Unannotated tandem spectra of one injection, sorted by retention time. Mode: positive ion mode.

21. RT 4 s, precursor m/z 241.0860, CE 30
#mz	I
178.056	5
177.981	10
177.043	4
176.983	21
176.023	8
175.985	17
161.066	3
160.045	16
158.972	14
158.012	17
157.975	6
153.966	3
142.035	6
140.002	15
135.956	3
134.996	15
131.995	4
116.986	46
114.983	5
99.979	4
98.976	100
89.060	4

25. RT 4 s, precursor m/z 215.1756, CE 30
#mz	I
215.176	40
194.993	100
193.996	17
176.982	65
176.023	27
175.985	59
158.973	20
158.013	24
157.975	17
155.118	40
152.984	30
152.971	13
134.973	29
133.975	20
131.996	13
116.986	47
116.972	24
116.107	14
114.092	33
98.976	83
79.943	12
59.992	11

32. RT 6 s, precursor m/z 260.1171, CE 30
#mz	I
195.990	5
194.993	7
193.995	5
178.056	6
177.980	8
177.043	12
177.019	4
176.983	34
176.023	17
175.985	9
164.930	8
160.045	14
159.007	5
158.973	15
158.013	17
153.967	7
140.002	11
135.956	5
134.996	12
116.986	47
114.983	9
98.976	100

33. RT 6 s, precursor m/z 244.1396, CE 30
#mz	I
179.076	15
177.980	13
176.983	16
162.067	8
162.043	17
161.066	37
161.041	10
160.045	43
159.970	8
158.973	11
158.012	13
142.035	39
140.002	13
137.030	12
134.997	16
128.954	10
121.017	12
120.019	8
119.019	38
116.986	39
101.009	26
98.976	100

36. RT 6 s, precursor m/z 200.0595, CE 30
#mz	I
177.980	27
176.983	100
175.985	60
160.046	10
159.969	8
158.972	44
158.012	6
157.975	18
153.967	27
152.969	7
142.035	5
135.956	25
134.996	16
134.959	6
133.990	9
132.993	12
131.995	17
118.968	15
116.986	39
116.972	34
114.983	45
98.976	76

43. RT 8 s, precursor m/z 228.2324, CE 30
#mz	I
228.231	100
163.065	14
161.066	22
144.032	24
143.036	20
142.035	25
128.954	15
119.019	48
109.102	29
102.128	16
95.086	29
93.070	14
83.086	22
67.055	18

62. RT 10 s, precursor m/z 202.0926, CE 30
#mz	I
179.979	7
177.980	44
176.983	100
175.985	26
160.045	16
159.969	13
158.973	47
157.975	9
153.967	39
135.957	32
134.996	11
133.991	12
132.993	21
131.996	8
119.019	12
118.968	22
117.970	7
116.986	42
116.973	22
114.983	56
98.976	91
73.957	12

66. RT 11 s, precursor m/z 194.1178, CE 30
#mz	I
194.117	100
155.154	48
154.120	16
135.044	29
128.001	19
125.985	18
118.123	16
100.112	16
89.060	61

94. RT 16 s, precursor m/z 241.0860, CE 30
#mz	I
177.980	9
177.043	5
176.983	22
176.022	10
175.985	21
160.046	19
159.970	5
158.972	16
158.012	19
157.975	6
153.967	5
142.035	8
140.001	14
135.956	4
134.996	15
131.995	5
119.019	4
116.986	48
114.983	8
103.076	5
98.976	100
59.050	4

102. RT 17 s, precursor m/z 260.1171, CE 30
#mz	I
244.898	4
194.993	8
178.056	6
177.980	4
177.043	11
176.983	29
176.023	14
175.985	12
164.931	17
160.046	11
159.008	5
158.972	18
158.012	16
153.967	4
142.035	4
140.002	5
135.957	6
134.996	10
116.986	43
114.983	5
104.993	6
98.976	100

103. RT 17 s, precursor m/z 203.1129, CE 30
#mz	I
181.978	13
179.978	16
177.980	100
176.983	90
164.930	10
160.046	55
159.970	23
158.973	34
153.967	35
149.023	21
142.035	61
135.957	23
134.997	8
133.991	27
128.954	9
119.019	37
118.967	57
116.986	43
114.983	39
102.092	10
101.009	13
98.976	82

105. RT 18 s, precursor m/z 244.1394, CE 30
#mz	I
179.077	14
177.981	12
176.983	16
162.043	10
161.066	40
161.041	9
160.045	63
158.012	14
147.119	8
142.035	40
140.002	14
137.030	10
134.997	13
128.953	8
124.025	8
121.017	11
119.019	47
116.986	55
104.992	12
102.969	12
101.009	18
98.976	100

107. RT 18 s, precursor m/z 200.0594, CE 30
#mz	I
177.980	36
176.983	100
175.985	60
160.045	12
159.969	8
158.972	47
158.012	6
157.975	18
153.967	30
152.969	7
135.956	27
134.996	18
134.959	7
133.991	10
132.993	15
131.995	17
118.968	17
116.986	44
116.972	38
114.983	46
98.976	86
73.957	6

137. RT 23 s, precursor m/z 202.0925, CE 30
#mz	I
179.978	6
178.983	7
178.056	7
177.980	40
176.983	100
175.985	26
160.045	17
159.971	10
158.972	48
157.975	8
153.967	36
142.035	7
135.957	30
134.997	13
133.991	11
132.993	18
119.019	10
118.968	22
116.986	48
116.973	18
114.983	50
98.976	93

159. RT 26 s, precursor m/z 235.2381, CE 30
#mz	I
214.939	4
213.940	3
194.993	5
176.983	3
134.973	2
132.138	10
119.126	7
118.123	100
98.976	3
76.076	2

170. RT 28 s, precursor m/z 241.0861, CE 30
#mz	I
178.056	4
177.981	12
177.043	4
176.983	25
176.023	7
175.985	18
160.046	21
158.973	17
158.013	20
157.975	6
153.967	3
142.035	6
140.002	16
135.957	5
134.997	17
119.019	4
116.986	46
114.983	6
103.076	4
99.979	4
98.976	100
89.060	4

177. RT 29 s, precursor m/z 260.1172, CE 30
#mz	I
195.989	4
194.993	12
178.056	5
177.980	8
177.044	10
176.983	32
176.023	14
175.985	10
164.930	11
160.045	19
159.034	5
158.973	23
158.012	16
153.967	5
140.002	10
135.956	5
134.996	14
116.986	45
114.983	8
104.993	6
98.976	100
73.074	3

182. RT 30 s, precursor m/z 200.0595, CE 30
#mz	I
179.978	5
177.980	31
176.983	100
175.985	65
160.045	12
159.969	7
158.972	42
158.012	8
157.975	18
153.967	30
152.969	7
135.956	21
134.997	16
134.959	5
133.991	7
132.993	14
131.995	19
118.968	13
116.986	43
116.972	34
114.983	44
98.976	89

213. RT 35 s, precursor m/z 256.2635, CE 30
#mz	I
256.263	49
194.993	75
194.034	21
193.996	39
176.983	63
176.023	100
175.985	89
158.012	98
157.975	26
145.135	18
116.986	51
98.976	81
80.949	18

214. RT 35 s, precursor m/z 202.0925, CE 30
#mz	I
179.978	8
177.980	37
176.983	100
175.985	25
160.045	15
159.970	12
158.972	38
157.975	7
153.967	35
135.957	34
134.997	13
133.991	9
132.993	13
131.996	10
119.019	9
118.968	26
117.970	7
116.986	44
116.973	18
114.983	52
98.976	84
73.957	8

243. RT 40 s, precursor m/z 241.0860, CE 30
#mz	I
178.055	5
177.980	10
177.043	3
176.983	29
176.022	10
175.985	23
160.045	19
159.970	4
158.972	16
158.012	26
157.975	7
153.967	5
142.035	7
140.001	14
134.997	14
131.996	3
116.986	47
116.972	8
114.983	6
103.076	7
98.976	100
59.050	3

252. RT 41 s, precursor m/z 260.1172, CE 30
#mz	I
195.989	7
194.993	10
193.995	3
177.981	7
177.043	10
177.018	4
176.983	31
176.023	15
175.985	9
164.930	10
160.045	12
158.972	18
158.013	20
157.975	4
153.967	4
140.002	9
134.996	13
116.986	47
114.983	6
104.993	8
98.976	100

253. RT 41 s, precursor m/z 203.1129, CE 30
#mz	I
179.978	15
178.056	13
177.980	100
176.983	71
164.930	11
160.046	39
159.971	19
158.972	37
153.967	34
149.023	19
142.035	56
135.957	22
134.996	18
133.991	30
132.993	18
120.965	12
119.019	31
118.968	58
116.986	34
114.983	42
102.969	11
98.976	82

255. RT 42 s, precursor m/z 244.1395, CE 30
#mz	I
220.206	8
179.076	10
178.056	11
177.981	21
176.983	18
162.043	11
161.066	27
161.041	11
160.045	62
159.970	8
158.013	10
155.841	7
142.035	29
140.002	9
134.997	20
128.953	9
119.019	45
118.968	11
116.986	43
104.992	11
101.009	25
98.976	100

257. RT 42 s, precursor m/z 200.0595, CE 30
#mz	I
177.980	26
176.983	100
175.985	60
160.045	10
159.969	9
158.972	46
158.012	7
157.975	18
153.967	32
152.969	6
135.957	23
134.996	15
134.958	8
133.991	8
132.993	15
131.995	22
118.967	17
116.986	44
116.972	37
114.983	42
98.976	90
73.957	6

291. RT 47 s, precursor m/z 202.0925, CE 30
#mz	I
179.978	8
177.980	37
176.983	100
175.985	21
160.045	11
159.970	10
158.972	41
158.012	5
153.967	31
142.035	6
135.956	25
134.997	17
133.991	13
132.993	14
131.996	6
119.019	9
118.968	22
116.986	35
116.973	16
114.983	44
98.976	72
73.957	7

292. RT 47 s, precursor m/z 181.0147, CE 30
#mz	I
178.123	2
178.056	3
160.046	14
158.012	4
142.123	3
142.035	11
140.105	3
140.001	4
139.988	6
138.993	4
134.996	16
124.024	3
119.019	7
118.967	7
117.970	2
116.986	49
116.973	10
98.976	100

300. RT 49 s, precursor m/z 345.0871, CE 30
#mz	I
345.087	100
301.097	1
136.062	1

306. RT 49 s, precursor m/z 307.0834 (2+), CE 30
#mz	I
468.743	22
387.203	26
233.059	34
177.033	26
148.060	36
130.049	100
85.896	19
84.045	86
76.040	21
76.022	20
59.279	17
51.286	18

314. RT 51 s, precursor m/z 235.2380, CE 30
#mz	I
214.939	4
132.138	10
119.126	7
118.123	100
118.086	3
98.976	3
76.076	3

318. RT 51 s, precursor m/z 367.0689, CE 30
#mz	I
323.079	100
244.802	58
231.747	63
114.071	46
59.061	47
55.990	44

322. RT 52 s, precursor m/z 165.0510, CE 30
#mz	I
162.128	17
160.045	17
154.864	7
144.032	22
143.036	8
142.035	100
124.087	10
124.025	11
123.055	16
119.019	47
105.034	10
101.009	31
76.973	7
61.029	25

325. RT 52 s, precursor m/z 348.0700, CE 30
#mz	I
346.090	54
345.087	100
136.062	5

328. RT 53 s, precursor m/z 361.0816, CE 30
#mz	I
361.081	100
344.077	7
343.071	30
307.278	3
260.900	7
226.959	3
217.063	8
152.057	36
116.079	3
92.077	4
66.052	3
58.956	3

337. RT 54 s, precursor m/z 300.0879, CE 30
#mz	I
254.951	65
236.941	55
214.938	51
192.013	34
172.952	59
154.942	71
152.997	30
136.931	60
123.117	43
102.092	100
98.985	29
92.077	37
85.066	33
81.868	29

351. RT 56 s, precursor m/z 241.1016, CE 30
#mz	I
241.101	6
239.106	100
131.118	15
88.076	4

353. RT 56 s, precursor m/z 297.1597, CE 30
#mz	I
295.025	3
271.888	8
256.263	5
240.109	6
239.106	36
233.182	3
214.940	5
190.963	3
172.952	10
154.942	8
136.931	6
120.081	4
109.102	2
103.039	5
98.985	26
84.056	4
69.070	3
59.061	100

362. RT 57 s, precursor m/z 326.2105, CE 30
#mz	I
319.986	3
283.069	29
280.815	4
266.878	11
239.105	17
206.055	13
202.983	3
181.790	4
164.930	100
146.982	6
97.029	4
92.079	4
88.113	62
71.101	3

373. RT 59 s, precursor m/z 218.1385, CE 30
#mz	I
104.993	8
80.949	100

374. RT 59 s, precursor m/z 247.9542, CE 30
#mz	I
204.922	4
186.995	3
186.912	16
164.930	16
105.996	4
104.993	100
82.946	79
80.948	90

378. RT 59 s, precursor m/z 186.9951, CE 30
#mz	I
105.996	2
104.993	100

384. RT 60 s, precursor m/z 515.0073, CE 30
#mz	I
270.002	3
268.998	40
268.917	2
187.999	5
186.995	100
105.996	2
104.993	87

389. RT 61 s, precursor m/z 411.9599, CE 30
#mz	I
268.915	6
246.951	4
244.954	5
187.999	3
186.995	39
186.912	7
164.948	2
162.951	2
105.996	4
104.993	100
82.946	23
80.949	26

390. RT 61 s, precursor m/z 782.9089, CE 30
#mz	I
490.961	4
433.003	5
408.960	10
350.917	6
326.873	4
292.960	15
284.973	6
270.002	7
268.998	100
260.928	6
254.982	10
246.951	25
244.954	67
202.969	4
187.999	6
186.995	97
128.954	18
120.966	4
104.993	90
96.922	6
82.946	7
80.948	19

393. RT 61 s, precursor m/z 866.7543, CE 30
#mz	I
490.963	6
433.004	10
410.956	5
408.960	11
351.000	5
350.918	3
292.960	14
284.972	15
270.002	8
268.998	100
260.927	12
254.982	7
246.951	13
244.954	33
202.969	10
187.999	4
186.995	81
128.954	17
120.966	9
104.993	61
96.922	7
80.949	7

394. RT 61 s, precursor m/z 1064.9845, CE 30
#mz	I
515.008	5
492.961	4
490.962	12
433.004	16
410.957	7
409.964	2
408.960	18
351.001	7
350.917	6
326.958	2
284.972	4
270.002	7
268.998	100
268.919	2
246.951	12
244.954	34
202.969	3
187.999	2
186.995	47
104.993	25
80.949	3

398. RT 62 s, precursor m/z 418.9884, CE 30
#mz	I
268.999	3
254.982	3
187.999	2
186.995	48
172.980	11
105.996	2
104.993	100
90.977	9

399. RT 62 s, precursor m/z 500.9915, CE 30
#mz	I
270.002	2
268.998	29
268.916	3
254.982	15
187.999	5
186.995	100
172.980	14
105.996	3
104.993	100
90.977	6

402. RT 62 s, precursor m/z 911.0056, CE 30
#mz	I
515.008	2
490.962	2
433.004	13
418.988	3
408.960	3
351.001	7
350.918	3
284.972	3
270.001	7
268.998	100
254.983	9
244.954	8
202.969	3
187.999	3
186.995	63
104.993	31

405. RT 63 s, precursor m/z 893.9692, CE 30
#mz	I
515.007	4
490.965	3
448.978	4
433.004	13
408.960	4
351.001	6
350.918	4
292.960	3
284.972	29
270.002	7
268.998	100
260.928	7
254.984	6
246.950	3
244.954	11
202.969	19
187.999	3
186.995	70
136.940	3
120.966	14
104.993	47
96.922	5

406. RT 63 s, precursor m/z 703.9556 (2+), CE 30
#mz	I
514.924	4
456.966	4
433.003	12
408.960	9
374.963	7
351.001	5
350.917	10
293.962	4
292.959	74
284.972	14
270.002	7
268.998	100
262.925	5
260.927	10
254.982	11
246.950	10
244.954	22
202.969	12
186.995	80
128.954	89
120.966	9
104.993	57

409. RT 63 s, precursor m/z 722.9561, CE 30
#mz	I
433.005	7
432.921	3
350.918	10
292.959	3
284.972	5
270.001	7
268.998	100
268.916	5
254.982	9
246.951	7
244.954	22
228.983	5
226.988	4
202.969	7
187.999	4
186.995	95
172.980	3
136.940	3
120.966	5
104.993	78
80.949	8
64.978	3

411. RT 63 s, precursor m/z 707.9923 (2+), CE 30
#mz	I
596.925	5
514.923	4
490.963	4
433.004	11
432.922	4
410.960	4
408.960	9
351.001	5
350.918	9
300.946	8
284.972	21
270.002	7
268.998	100
254.983	4
246.951	7
244.954	20
218.943	6
202.969	12
186.995	75
136.940	10
120.966	7
104.993	55

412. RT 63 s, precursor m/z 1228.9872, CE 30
#mz	I
596.926	3
515.007	12
514.924	4
492.960	5
490.963	14
448.979	4
433.004	23
410.958	4
408.959	16
351.001	8
350.918	5
284.972	16
270.001	6
268.998	100
260.928	3
254.983	4
246.951	6
244.954	21
202.969	8
186.995	41
120.967	3
104.993	22

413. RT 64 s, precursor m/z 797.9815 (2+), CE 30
#mz	I
596.928	5
515.001	6
514.925	4
514.842	4
490.963	4
433.004	16
410.956	3
408.959	7
351.001	7
350.918	10
284.972	20
270.001	8
268.998	100
268.917	4
260.927	6
254.982	6
246.951	11
244.954	22
202.969	11
187.999	3
186.995	54
120.967	5

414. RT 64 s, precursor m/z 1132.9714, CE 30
#mz	I
596.924	3
515.008	13
514.923	3
490.961	4
448.976	3
434.008	3
433.005	26
408.960	7
351.001	7
350.916	4
284.972	14
270.002	7
268.998	100
254.983	4
246.952	4
244.954	12
202.969	7
187.999	2
186.995	51
136.940	2
120.967	3
104.993	29

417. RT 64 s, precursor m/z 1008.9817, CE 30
#mz	I
515.007	5
514.924	2
434.008	3
433.004	22
351.001	7
350.918	5
284.972	5
270.002	8
268.998	100
268.919	2
202.969	3
187.998	2
186.995	49
104.993	20

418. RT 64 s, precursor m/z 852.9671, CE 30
#mz	I
596.924	5
515.007	6
448.977	3
433.005	14
432.921	5
374.963	5
351.002	6
350.917	9
292.959	18
286.971	4
284.972	38
270.002	8
268.998	100
260.928	7
244.954	9
202.969	35
186.995	86
136.940	7
128.954	18
120.967	19
112.896	3
104.993	60

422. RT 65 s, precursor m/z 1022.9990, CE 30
#mz	I
530.978	4
515.008	6
514.925	4
448.978	19
433.004	21
366.974	8
366.892	5
351.001	6
350.917	9
286.971	8
285.976	6
284.972	86
270.001	7
268.998	100
244.953	4
202.969	46
187.998	3
186.995	50
136.940	3
120.966	20
104.993	23
92.075	3

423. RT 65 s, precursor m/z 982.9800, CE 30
#mz	I
515.008	4
492.958	3
490.962	6
490.883	2
433.005	14
410.956	4
408.959	14
351.003	6
350.918	12
284.972	10
270.002	7
268.998	100
268.917	6
260.928	3
254.982	3
246.951	10
244.954	32
202.969	6
186.995	54
120.967	4
104.993	24
80.948	3

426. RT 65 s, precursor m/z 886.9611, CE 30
#mz	I
515.000	3
514.926	3
433.006	10
432.920	3
408.961	4
351.001	5
350.918	10
284.972	11
270.001	6
268.998	100
268.917	3
254.982	7
246.950	7
244.954	16
228.983	4
226.988	5
202.969	10
187.999	5
186.995	74
128.954	3
120.966	6
104.993	44

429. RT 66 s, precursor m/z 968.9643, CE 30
#mz	I
515.004	5
514.929	5
433.003	15
408.960	6
351.000	10
350.919	9
292.959	6
284.972	12
270.002	9
268.998	100
254.983	10
246.951	8
244.954	20
226.988	7
202.969	11
187.999	5
186.995	66
128.953	6
120.967	5
104.993	39
92.080	6
92.074	4

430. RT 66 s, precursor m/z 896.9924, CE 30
#mz	I
865.690	5
433.004	12
351.005	4
308.933	4
292.958	10
284.971	12
270.002	8
268.998	100
268.916	4
254.983	31
244.955	4
202.969	10
187.998	6
186.995	80
144.927	5
128.954	10
120.966	6
108.093	4
104.993	40
66.004	3
65.953	3

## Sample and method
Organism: Homo sapiens
Instrument: Thermo Q Exactive Orbitrap
Strain: mobilized peripheral blood CD34+ cells
Material: cultured cells
This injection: chromatography: Reversed phase; ACQUITY UPLC HSS T3 (150 x 2.1mm,1.8um); group: mPB-CD34+
Study: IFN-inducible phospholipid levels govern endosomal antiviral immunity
